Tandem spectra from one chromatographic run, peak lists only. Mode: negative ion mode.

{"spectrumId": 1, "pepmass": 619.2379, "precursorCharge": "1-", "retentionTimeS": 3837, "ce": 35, "Mz": [185.0142,299.2838,357.2064,368.3441,382.7851,393.2954,402.2704,405.4058,409.0635,410.2754,411.2769,424.1377,427.2943,432.9836,463.4688,470.4288,473.4727,475.3331,484.3856,490.9405,494.3234,504.3028,531.6013,533.2187,573.1443,574.3851,575.1945,580.5820,581.3943,582.2116,583.1859,588.2759,591.1501,597.3857,601.3909,615.9254], "intensity": [4,21,12,6,20,5,14,6,9,36,9,20,7,13,7,8,4,4,6,10,4,10,14,23,100,14,45,7,5,13,52,13,11,61,13,8]}

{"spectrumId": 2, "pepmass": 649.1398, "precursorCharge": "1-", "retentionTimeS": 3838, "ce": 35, "Mz": [284.1299,292.2540,392.0917,421.2134,429.5023,468.4293,470.2961,471.8854,476.1574,479.4719,480.5533,483.4686,488.2811,499.2331,522.0510,564.1520,565.7564,567.2535,579.6868,586.3903,587.8328,604.2756,605.6696,606.3768,622.3156,626.8636,631.2416,632.4985], "intensity": [4,2,2,4,4,9,4,4,3,3,7,4,4,4,3,4,8,7,2,8,8,6,22,100,6,7,16,12]}

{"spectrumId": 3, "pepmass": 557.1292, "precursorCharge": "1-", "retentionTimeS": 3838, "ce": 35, "Mz": [346.2353,513.0905,514.2897,527.4186,528.0634,530.0942,539.3365,542.9153], "intensity": [3,10,100,2,7,3,3,3]}

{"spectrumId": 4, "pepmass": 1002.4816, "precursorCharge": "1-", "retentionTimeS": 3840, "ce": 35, "Mz": [288.0687,289.1874,306.0584,307.1708,308.1039,364.1874,519.6341,665.8535,779.3909,821.8560,875.6406,903.3047,906.6964,911.3892,929.7079,930.3738,942.7136,958.6176,960.4104,966.4487,973.1567,975.9006,979.1212,986.1875], "intensity": [7,11,100,38,28,4,11,9,9,5,8,2,3,7,11,9,5,3,4,3,3,20,3,43]}

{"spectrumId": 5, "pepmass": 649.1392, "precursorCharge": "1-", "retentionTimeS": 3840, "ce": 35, "Mz": [251.3072,317.2166,321.1108,355.9360,390.3489,472.2188,487.4108,491.5603,495.4419,507.4852,563.4655,573.6004,596.7084,602.4329,604.2838,605.2444,606.2341,607.1367,622.0095,631.6114,632.3702], "intensity": [3,2,4,2,5,6,2,3,2,6,3,4,2,4,4,3,100,3,2,19,12]}

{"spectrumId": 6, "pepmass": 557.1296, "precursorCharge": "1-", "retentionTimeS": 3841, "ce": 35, "Mz": [350.3243,496.0139,506.1140,513.0020,514.1148,522.4065,539.1664,540.3929], "intensity": [3,3,2,5,100,2,4,6]}

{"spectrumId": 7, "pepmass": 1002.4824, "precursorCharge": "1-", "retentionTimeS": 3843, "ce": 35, "Mz": [288.3096,289.1798,306.1849,307.1490,308.0931,471.9715,527.1039,546.2925,587.4203,680.9421,686.0711,763.1568,780.4414,844.7090,850.9053,873.6243,896.8993,911.8065,941.3652,942.4747,961.0947,972.6565,986.3979], "intensity": [6,3,100,40,31,2,4,7,5,6,3,11,6,4,3,2,5,3,4,2,3,8,23]}

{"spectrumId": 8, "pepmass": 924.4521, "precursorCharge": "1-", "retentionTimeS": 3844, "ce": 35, "Mz": [307.2286,308.1837,325.3144,334.2790,351.2048,399.2745,414.2470,438.2982,440.4641,469.2711,478.3679,526.6219,543.4022,544.2877,552.9820,561.4097,587.3580,674.2540,692.4184,706.7358,710.1580,710.8415,720.4669,776.4132,793.4313,805.5966,819.4985,837.4980,845.7149,863.4802,880.5228,888.2881,906.4945,907.4200], "intensity": [12,8,23,4,4,2,5,2,4,2,5,3,11,5,4,12,6,6,10,4,4,4,2,5,9,5,65,100,2,8,22,9,68,7]}

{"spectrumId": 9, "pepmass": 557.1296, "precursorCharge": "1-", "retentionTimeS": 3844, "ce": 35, "Mz": [164.1365,341.0438,368.3816,425.3328,471.2311,472.3743,495.3317,513.0297,514.2841,519.7663,522.4747,530.5349,540.3000], "intensity": [3,3,2,3,4,5,5,10,100,3,4,5,2]}

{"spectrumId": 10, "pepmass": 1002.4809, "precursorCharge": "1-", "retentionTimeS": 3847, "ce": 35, "Mz": [288.2248,306.1782,523.4673,636.4474,695.5750,857.6451,940.8165,958.4922,966.2979,969.2078,984.3008], "intensity": [5,100,2,2,3,3,12,6,3,3,25]}

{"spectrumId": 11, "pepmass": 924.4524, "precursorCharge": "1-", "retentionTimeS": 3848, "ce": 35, "Mz": [308.2195,325.2990,469.3077,478.2849,543.3969,544.2888,561.2791,569.3242,587.3747,600.3101,648.4462,657.3776,674.3506,692.4339,710.5703,762.8549,776.7070,792.9701,793.7173,819.5295,837.4455,863.3838,880.4400,906.3918], "intensity": [11,32,2,3,11,10,7,4,9,2,3,3,5,3,9,2,2,4,4,52,100,6,30,71]}

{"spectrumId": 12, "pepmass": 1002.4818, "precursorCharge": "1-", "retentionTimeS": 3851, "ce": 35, "Mz": [306.1506,588.5659,658.6022,662.4518,663.3307,680.6548,750.6782,775.0288,914.3962,984.4548,985.1500], "intensity": [100,2,3,3,2,4,2,2,4,14,4]}

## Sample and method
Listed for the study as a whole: Petroselinum crispum, blank sample
MS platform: LTQ-FT (Thermo Fisher Scientific)
Run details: tissue: shoot; organism: Petroselinum crispum; cultivar: Paramount; treatment: cultivation shelf grown
Study: LC-MS analysis of parsley
